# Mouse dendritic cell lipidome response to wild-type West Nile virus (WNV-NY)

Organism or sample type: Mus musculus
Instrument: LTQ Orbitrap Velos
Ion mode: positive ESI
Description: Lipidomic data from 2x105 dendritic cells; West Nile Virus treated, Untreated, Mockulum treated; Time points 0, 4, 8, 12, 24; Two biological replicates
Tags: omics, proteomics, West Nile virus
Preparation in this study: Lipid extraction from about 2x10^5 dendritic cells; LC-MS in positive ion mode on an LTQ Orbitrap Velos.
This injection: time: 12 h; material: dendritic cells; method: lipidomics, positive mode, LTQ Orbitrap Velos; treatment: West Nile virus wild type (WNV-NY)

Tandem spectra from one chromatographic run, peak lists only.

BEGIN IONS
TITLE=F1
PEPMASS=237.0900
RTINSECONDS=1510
95.101 4
109.095 8
123.067 7
135.002 7
137.128 6
149.160 8
151.161 3
163.126 14
195.011 97
219.199 100
END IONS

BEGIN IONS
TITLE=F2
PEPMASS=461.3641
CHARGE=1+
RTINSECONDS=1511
165.032 3
223.053 4
244.999 7
250.998 4
279.119 4
297.129 5
353.191 26
377.097 8
405.162 9
433.159 100
END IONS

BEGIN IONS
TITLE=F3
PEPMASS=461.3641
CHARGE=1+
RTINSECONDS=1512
271.191 6
335.176 4
353.234 11
405.124 30
416.291 4
417.191 5
425.212 6
426.354 9
433.186 100
443.384 29
444.398 15
END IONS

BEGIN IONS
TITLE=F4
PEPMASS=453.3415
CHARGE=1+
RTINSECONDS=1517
149.032 4
151.131 11
165.076 5
173.116 4
175.157 7
193.110 6
205.165 6
213.164 3
215.243 8
222.998 11
229.103 3
243.239 4
255.158 7
257.208 5
259.187 7
261.188 5
279.179 4
301.194 6
381.351 3
389.243 8
397.041 47
398.047 8
407.319 100
408.391 12
409.341 21
417.236 4
435.312 85
436.321 10
END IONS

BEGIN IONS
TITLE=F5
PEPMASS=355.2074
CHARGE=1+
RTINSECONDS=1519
149.009 6
158.977 35
213.028 4
215.056 100
225.042 4
263.236 5
266.952 6
269.067 4
281.248 7
282.259 8
283.205 90
299.122 10
301.257 6
337.289 53
END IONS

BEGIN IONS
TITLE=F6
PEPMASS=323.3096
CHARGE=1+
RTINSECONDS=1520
111.121 3
123.119 4
127.164 4
137.164 5
165.145 3
177.223 7
197.179 4
225.171 4
237.063 3
251.213 6
263.117 8
267.194 10
277.296 9
278.220 100
279.025 7
281.244 4
282.166 7
287.325 16
291.267 4
295.223 8
305.251 76
306.287 6
END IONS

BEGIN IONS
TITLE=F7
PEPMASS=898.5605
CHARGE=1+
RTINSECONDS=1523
93.070 7
95.087 29
107.086 17
109.102 22
114.092 8
121.102 21
123.118 17
133.102 8
135.118 13
137.134 18
142.123 8
147.118 10
149.134 17
151.150 10
159.118 9
161.134 12
163.150 25
173.135 14
177.166 13
187.150 10
215.145 13
233.228 13
243.213 44
260.240 9
261.224 100
271.209 18
278.251 28
279.116 21
335.181 31
369.186 23
453.128 15
509.190 84
565.253 27
621.318 45
842.498 12
898.557 64
END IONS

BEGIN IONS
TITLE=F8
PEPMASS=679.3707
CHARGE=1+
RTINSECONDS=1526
190.239 12
221.267 6
247.175 12
249.199 6
307.157 6
335.254 15
436.123 7
445.424 7
467.163 22
468.150 13
473.449 6
479.298 7
491.573 7
494.268 7
517.149 8
525.004 21
549.447 10
550.372 8
567.297 12
575.785 8
577.089 24
578.365 62
588.374 7
603.547 20
616.292 8
618.453 11
621.434 66
623.346 68
634.391 20
635.488 12
644.528 9
651.358 7
661.531 53
662.497 100
663.349 14
670.739 17
END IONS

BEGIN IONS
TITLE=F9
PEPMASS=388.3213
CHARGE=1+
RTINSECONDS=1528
92.886 15
108.115 16
119.087 57
127.167 20
133.007 18
133.088 26
145.104 23
219.843 18
239.938 17
256.082 21
312.089 33
326.936 16
331.136 18
332.138 100
END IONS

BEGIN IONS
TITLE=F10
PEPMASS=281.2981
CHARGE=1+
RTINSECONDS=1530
109.141 6
111.083 6
141.083 4
149.165 4
163.208 3
165.208 5
166.198 3
169.161 5
171.166 4
179.196 6
183.198 5
193.239 3
197.156 4
199.110 4
211.205 4
225.125 8
235.203 5
244.296 5
245.200 17
246.300 38
249.129 6
253.242 4
263.245 73
264.217 100
END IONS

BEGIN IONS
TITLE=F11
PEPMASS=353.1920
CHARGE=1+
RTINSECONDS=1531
83.041 61
158.954 27
185.227 4
193.149 3
197.152 3
211.028 14
215.034 26
223.060 5
245.253 9
263.191 38
281.188 100
297.063 29
299.309 10
307.247 4
317.241 6
323.249 4
335.268 67
336.265 29
END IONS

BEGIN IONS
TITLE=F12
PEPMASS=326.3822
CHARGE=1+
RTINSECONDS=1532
193.248 3
199.117 3
207.178 5
211.237 5
213.244 3
221.228 3
225.198 4
253.231 5
254.295 4
273.220 13
291.261 48
308.258 43
309.262 100
END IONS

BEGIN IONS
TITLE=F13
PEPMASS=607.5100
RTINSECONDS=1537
175.184 5
233.193 6
270.728 4
291.188 4
328.804 3
386.736 4
415.789 4
473.834 4
551.340 7
570.020 4
589.622 8
590.545 34
598.985 100
END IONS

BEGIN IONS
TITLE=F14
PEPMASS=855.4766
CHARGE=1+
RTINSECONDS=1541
107.050 18
163.113 44
219.176 21
273.091 90
402.110 15
452.090 5
508.153 100
614.195 35
END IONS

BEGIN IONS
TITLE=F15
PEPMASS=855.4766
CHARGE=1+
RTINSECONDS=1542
482.101 5
614.209 20
669.135 4
670.261 80
724.652 4
725.685 16
726.344 100
END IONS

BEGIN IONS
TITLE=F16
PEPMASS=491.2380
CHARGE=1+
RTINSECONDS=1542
117.011 3
165.033 22
183.044 5
215.086 33
229.005 11
271.149 100
323.178 3
379.112 15
417.157 4
435.174 92
491.237 23
END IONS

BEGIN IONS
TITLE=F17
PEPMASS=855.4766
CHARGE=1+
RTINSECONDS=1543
482.131 5
614.211 17
669.350 6
670.241 71
726.251 100
727.341 3
END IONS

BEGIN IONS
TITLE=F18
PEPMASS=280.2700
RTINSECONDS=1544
165.112 4
178.176 4
192.088 3
244.196 7
245.165 39
262.177 28
263.175 100
263.777 5
END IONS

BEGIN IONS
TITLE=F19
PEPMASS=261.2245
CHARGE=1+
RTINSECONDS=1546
121.075 5
135.056 9
145.112 4
147.082 6
149.095 12
159.070 5
161.080 7
163.118 18
173.112 6
177.125 9
187.136 4
233.291 5
243.190 100
END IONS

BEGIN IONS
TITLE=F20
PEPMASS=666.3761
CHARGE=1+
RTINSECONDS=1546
223.054 4
271.208 7
279.117 8
335.180 11
433.159 5
453.127 7
509.190 39
565.254 16
621.317 100
END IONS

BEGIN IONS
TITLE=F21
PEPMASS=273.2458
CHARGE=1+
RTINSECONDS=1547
95.087 37
109.102 39
116.970 22
121.066 61
123.121 21
133.102 33
135.082 26
147.118 37
149.133 24
161.135 33
163.149 27
165.130 21
175.150 30
179.108 34
189.167 42
203.145 24
217.161 79
241.065 100
245.229 37
255.177 29
255.214 96
END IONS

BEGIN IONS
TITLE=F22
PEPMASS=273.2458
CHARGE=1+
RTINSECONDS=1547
121.068 5
133.000 11
139.180 3
159.062 4
173.146 10
177.109 6
185.127 4
191.177 4
193.043 6
199.196 9
201.183 17
212.147 3
213.112 9
215.193 10
217.125 21
229.253 6
231.184 7
241.123 7
245.206 23
255.154 100
256.190 7
END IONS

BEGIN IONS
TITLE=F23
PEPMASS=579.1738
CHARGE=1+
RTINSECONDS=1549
279.110 5
335.159 7
372.969 3
390.977 24
433.134 10
467.019 16
523.078 44
549.102 100
END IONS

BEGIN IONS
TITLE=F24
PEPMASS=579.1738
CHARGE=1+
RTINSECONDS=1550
279.167 5
335.177 10
372.984 3
391.030 27
433.200 11
467.045 15
523.158 44
549.190 100
549.800 3
END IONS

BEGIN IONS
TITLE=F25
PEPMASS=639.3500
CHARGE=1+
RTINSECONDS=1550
297.125 3
331.135 4
353.191 9
369.185 4
387.196 4
393.089 5
394.094 4
395.095 5
433.160 6
526.188 11
527.194 32
582.251 18
583.257 100
END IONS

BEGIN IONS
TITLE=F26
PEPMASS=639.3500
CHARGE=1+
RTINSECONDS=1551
369.165 3
433.173 7
527.284 4
582.270 18
583.265 100
584.341 10
621.391 8
622.433 25
END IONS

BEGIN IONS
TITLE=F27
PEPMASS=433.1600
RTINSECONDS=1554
147.119 4
154.124 46
171.151 81
245.000 9
321.033 4
377.096 8
398.347 5
416.357 12
433.159 100
END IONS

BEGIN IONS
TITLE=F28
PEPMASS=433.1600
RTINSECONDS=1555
154.078 16
171.099 39
244.977 4
279.097 10
321.012 11
335.229 3
377.077 29
381.328 6
398.358 31
399.396 7
415.411 8
416.366 100
416.996 4
END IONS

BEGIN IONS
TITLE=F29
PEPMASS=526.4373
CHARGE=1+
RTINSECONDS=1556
133.087 100
170.156 94
171.159 11
177.114 18
283.178 3
327.204 6
339.304 35
340.307 11
381.362 3
470.126 6
END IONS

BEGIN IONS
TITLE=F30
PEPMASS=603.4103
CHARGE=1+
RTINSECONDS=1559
283.344 14
284.286 7
384.265 5
385.208 4
545.363 100
546.987 3
573.588 3
585.394 5
END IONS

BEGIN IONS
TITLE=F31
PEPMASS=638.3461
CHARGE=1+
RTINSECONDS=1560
337.027 4
393.090 9
394.094 8
525.186 7
526.189 28
581.249 15
582.252 100
END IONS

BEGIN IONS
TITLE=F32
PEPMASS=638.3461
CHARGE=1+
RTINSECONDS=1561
581.282 17
582.261 100
583.272 5
621.435 17
END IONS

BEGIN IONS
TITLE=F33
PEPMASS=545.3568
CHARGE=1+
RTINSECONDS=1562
254.217 7
266.226 7
283.267 15
292.228 5
328.265 4
357.348 4
358.722 5
372.191 4
424.298 5
433.268 3
443.297 7
456.366 3
459.991 4
463.338 3
473.362 4
482.433 7
486.231 9
489.230 67
500.366 9
502.567 4
509.448 9
510.454 16
513.446 4
517.512 5
527.165 68
528.374 100
529.177 4
533.532 3
536.596 8
END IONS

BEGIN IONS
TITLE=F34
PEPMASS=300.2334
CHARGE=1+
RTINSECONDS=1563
139.097 5
155.159 3
156.130 14
192.174 3
227.183 9
228.213 6
230.125 3
240.139 8
243.165 6
244.194 6
254.213 6
264.220 5
265.229 6
268.288 13
270.954 5
272.299 30
281.283 8
282.217 100
283.282 45
END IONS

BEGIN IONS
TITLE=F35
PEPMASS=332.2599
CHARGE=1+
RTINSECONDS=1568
240.271 3
302.249 100
332.262 13
END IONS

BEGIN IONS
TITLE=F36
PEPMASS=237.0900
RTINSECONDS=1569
116.969 71
134.980 13
152.991 3
195.038 100
219.213 3
237.086 15
END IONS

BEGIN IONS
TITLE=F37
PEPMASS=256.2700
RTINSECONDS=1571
164.115 5
181.148 6
182.130 8
183.185 8
184.116 15
200.212 4
201.095 77
202.168 100
220.179 6
238.230 29
239.172 10
END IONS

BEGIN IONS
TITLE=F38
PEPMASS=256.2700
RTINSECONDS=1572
184.158 17
200.244 7
201.167 89
202.158 100
220.143 13
221.178 5
238.215 33
239.299 13
END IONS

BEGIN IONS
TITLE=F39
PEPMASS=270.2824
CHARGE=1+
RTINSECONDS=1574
158.173 100
214.221 4
234.294 6
238.245 7
242.212 3
252.251 18
253.194 6
END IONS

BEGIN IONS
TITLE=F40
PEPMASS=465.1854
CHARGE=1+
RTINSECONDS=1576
212.992 25
258.973 100
409.079 30
END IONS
